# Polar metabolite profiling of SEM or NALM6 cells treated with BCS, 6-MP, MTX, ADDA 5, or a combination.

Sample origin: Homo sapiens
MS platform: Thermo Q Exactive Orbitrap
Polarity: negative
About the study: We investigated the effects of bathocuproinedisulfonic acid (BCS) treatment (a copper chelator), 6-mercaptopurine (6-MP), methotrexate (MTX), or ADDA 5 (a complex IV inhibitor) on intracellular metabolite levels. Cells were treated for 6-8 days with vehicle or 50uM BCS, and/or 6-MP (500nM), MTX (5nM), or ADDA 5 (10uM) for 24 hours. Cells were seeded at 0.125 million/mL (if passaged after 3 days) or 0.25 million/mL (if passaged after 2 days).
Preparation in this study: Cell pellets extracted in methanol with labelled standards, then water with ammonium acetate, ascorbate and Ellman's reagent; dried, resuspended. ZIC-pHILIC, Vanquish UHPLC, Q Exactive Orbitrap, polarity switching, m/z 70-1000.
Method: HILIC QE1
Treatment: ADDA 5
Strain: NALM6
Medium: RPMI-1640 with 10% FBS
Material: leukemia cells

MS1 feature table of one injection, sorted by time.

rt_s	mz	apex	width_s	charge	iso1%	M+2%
395	349.059	4.2e5	5	-	-	-
395	433.081	4.1e5	5	-	-	-
395	228.997	4.1e5	4	-	-	-
396	365.054	3.2e6	4	1	11	-
396	381.049	2.7e6	4	1	11	-
396	383.065	8.1e5	6	1	20	-
396	402.992	7.7e5	6	1	6	-
396	380.053	6.1e5	6	-	-	-
396	367.070	5.0e5	14	-	-	-
397	103.004	5.9e6	6	-	-	-
397	246.062	9.5e5	4	-	-	-
397	403.556	7.3e5	5	-	-	-
397	291.084	6.9e5	6	-	-	-
397	283.265	6.3e5	11	-	-	-
397	294.084	5.8e5	6	-	-	-
397	355.052	4.9e5	4	-	-	-
397	373.070	4.8e5	6	1	33	-
397	345.075	4.4e5	10	-	-	-
397	393.079	4.3e5	5	-	-	-
397	234.062	4.3e5	6	-	-	-
401	327.058	4.6e6	5	-	-	-
401	355.052	2.8e6	4	1	11	-
401	249.062	2.7e6	6	-	-	-
401	209.031	2.3e6	6	-	-	-
401	329.073	1.0e6	5	-	-	-
401	350.976	8.5e5	5	1	15	-
401	229.977	7.9e5	8	-	-	-
401	233.031	6.9e5	6	-	-	-
401	76.970	6.7e5	6	-	-	-
401	170.994	4.0e5	6	-	-	-
403	365.084	1.1e6	8	1	11	-
403	246.062	5.3e5	8	-	-	-
403	105.019	5.7e6	8	-	-	-
403	336.063	4.1e6	6	-	-	-
403	320.998	3.3e6	6	-	-	-
403	339.074	3.0e6	8	1	11	4
403	308.067	3.0e6	6	-	-	-
403	245.044	2.9e6	5	1	6	11
403	335.018	2.8e6	6	-	-	-
403	261.062	2.2e6	6	-	-	-
403	167.005	1.8e6	5	-	-	-
403	117.019	1.8e6	6	-	-	-
403	109.041	1.8e6	6	-	-	-
403	316.991	1.5e6	8	1	16	-
403	195.051	1.4e6	6	-	-	-
403	181.992	1.3e6	6	-	-	-
403	431.077	1.3e6	6	-	-	-
403	141.019	1.2e6	6	-	-	-
403	130.023	1.1e6	6	-	-	-
403	320.063	1.0e6	5	-	-	-
403	291.054	9.3e5	8	-	-	-
403	138.002	9.2e5	6	-	-	-
403	171.030	9.0e5	5	-	-	-
403	291.084	7.2e5	5	1	20	-
403	123.015	7.0e5	5	-	-	-
403	229.987	6.4e5	5	-	-	-
403	231.051	5.9e5	6	-	-	-
403	318.083	5.2e5	8	-	-	-
403	302.053	5.1e5	4	-	-	-
403	155.018	5.0e5	32	-	-	-
403	230.067	4.2e5	4	-	-	-
405	163.019	1.4e6	6	-	-	-
409	299.063	1.4e6	5	-	-	-
409	329.073	1.4e6	6	-	-	-
409	351.055	8.3e5	8	-	-	-
409	276.988	8.1e5	5	-	-	-
409	459.046	8.1e5	6	-	-	-
409	134.988	7.4e5	10	-	-	-
409	135.071	7.3e5	14	-	-	-
409	233.031	6.2e5	8	-	-	-
409	227.202	4.4e5	7	-	-	-
409	307.034	4.2e5	5	-	-	-
411	320.998	4.5e6	6	1	13	8
411	363.038	4.1e6	4	1	12	-
411	364.991	3.5e6	4	-	-	-
411	245.044	2.8e6	8	-	-	-
411	261.062	2.0e6	6	-	-	-
411	316.991	1.9e6	6	-	-	-
411	381.049	1.8e6	4	-	-	-
411	431.077	1.3e6	8	-	-	-
411	365.085	1.2e6	6	-	-	-
411	362.042	1.2e6	7	-	-	-
411	380.065	1.1e6	5	-	-	-
411	291.084	1.0e6	4	-	-	-
411	275.014	1.0e6	4	-	-	-
411	664.119	1.0e6	7	1	30	-
411	362.994	9.9e5	4	-	-	-
411	229.987	9.9e5	7	-	-	-
411	323.062	8.2e5	8	-	-	-
411	274.001	7.3e5	5	-	-	-
411	302.052	7.0e5	8	-	-	-
411	273.073	6.3e5	7	-	-	-
411	330.047	5.9e5	3	-	-	-
411	231.051	5.4e5	6	-	-	-
411	260.993	5.2e5	7	-	-	-
411	228.013	4.9e5	4	-	-	-
411	234.062	4.6e5	5	-	-	-
411	378.049	4.6e5	8	-	-	-
411	273.977	4.2e5	4	-	-	-
411	269.040	4.0e5	6	-	-	-
411	308.067	5.9e6	6	-	-	-
411	263.058	5.7e6	6	1	8	5
411	341.019	5.7e6	5	1	7	5
411	101.025	5.2e6	14	-	-	-
411	75.009	5.2e6	13	-	-	-
411	349.040	4.4e6	8	1	17	-
411	138.020	4.0e6	24	-	-	-
411	104.007	3.9e6	10	-	-	-
411	369.014	3.5e6	4	1	5	-
411	313.024	3.4e6	6	1	15	17
411	154.999	3.4e6	24	-	-	-
411	89.025	3.3e6	16	-	-	-
411	321.045	3.1e6	6	1	19	-
411	249.062	3.1e6	5	-	-	-
411	339.074	2.8e6	7	-	-	-
411	117.019	2.7e6	31	-	-	-
411	245.972	2.6e6	5	-	-	-
411	355.052	2.5e6	5	1	15	-
411	167.005	2.5e6	10	-	-	-
411	138.986	2.4e6	14	-	-	-
411	291.054	2.2e6	7	1	9	44
411	323.008	2.1e6	4	1	7	-
411	209.031	2.1e6	8	-	-	-
411	353.054	1.9e6	6	1	15	-
411	487.041	1.9e6	4	1	22	-
411	206.031	1.8e6	10	-	-	-
411	305.033	1.8e6	4	-	-	-
411	255.233	1.7e6	8	-	-	-
411	152.989	1.7e6	24	-	-	-
411	418.996	1.6e6	4	1	5	-
411	202.055	1.5e6	8	-	-	-
411	350.976	1.5e6	4	1	4	13
411	138.002	1.4e6	8	-	-	-
411	174.041	1.3e6	14	-	-	-
411	181.992	1.3e6	14	-	-	-
411	382.966	1.3e6	8	-	-	-
411	229.959	1.2e6	8	-	-	-
411	295.013	1.2e6	3	-	-	-
411	105.008	1.2e6	10	-	-	-
411	155.993	1.2e6	13	-	-	-
411	202.036	1.1e6	8	-	-	-
411	515.036	1.0e6	4	-	-	-
411	262.062	1.0e6	4	-	-	-
411	277.038	1.0e6	7	1	21	67
411	170.010	1.0e6	16	-	-	-
411	426.938	9.9e5	4	-	-	-
411	293.069	9.8e5	4	-	-	-
411	338.078	9.2e5	4	-	-	-
411	446.992	9.2e5	6	-	-	-
411	126.020	8.4e5	37	-	-	-
411	246.062	8.4e5	4	-	-	-
411	290.057	7.9e5	4	-	-	-
411	373.948	7.8e5	8	-	-	-
411	102.020	7.4e5	14	-	-	-
411	211.002	7.4e5	6	-	-	-
411	391.002	7.3e5	4	-	-	-
411	157.012	7.3e5	11	-	-	-
411	119.035	7.3e5	8	-	-	-
411	183.013	7.1e5	18	-	-	-
411	343.035	6.6e5	5	-	-	-
411	333.028	6.6e5	5	-	-	-
411	349.014	6.5e5	5	-	-	-
411	247.027	6.4e5	4	-	-	-
411	233.048	6.4e5	5	-	-	-
411	291.073	6.3e5	4	-	-	-
411	174.953	6.2e5	5	-	-	-
411	159.030	6.1e5	8	-	-	-
411	153.020	6.0e5	8	-	-	-
411	161.026	5.9e5	10	-	-	-
411	371.030	5.9e5	6	-	-	-
411	351.013	5.8e5	8	-	-	-
411	157.062	5.6e5	6	-	-	-
411	230.067	5.5e5	4	-	-	-
411	124.988	5.3e5	10	-	-	-
411	380.053	5.1e5	4	-	-	-
411	261.006	5.1e5	5	-	-	-
411	276.041	5.0e5	4	-	-	-
411	151.051	4.9e5	13	-	-	-
411	410.961	4.7e5	4	-	-	-
411	198.004	4.7e5	16	-	-	-
411	249.043	4.6e5	6	-	-	-
411	275.980	4.5e5	4	-	-	-
411	185.969	4.5e5	14	-	-	-
411	352.058	4.5e5	6	-	-	-
411	275.997	4.3e5	4	-	-	-
411	377.035	4.3e5	7	-	-	-
411	365.975	4.3e5	5	-	-	-
411	303.975	4.2e5	6	-	-	-
411	377.994	4.0e5	4	-	-	-
411	431.051	4.0e5	6	-	-	-
411	465.070	3.9e5	5	-	-	-
413	123.015	8.3e5	14	-	-	-
413	168.012	7.7e5	13	-	-	-
413	154.981	7.6e5	14	-	-	-
413	189.041	6.3e5	13	-	-	-
413	169.008	5.5e5	23	-	-	-
413	242.177	5.2e5	5	-	-	-
413	95.980	4.2e5	14	-	-	-
413	167.018	4.1e5	8	-	-	-
414	259.985	3.5e6	7	-	-	-
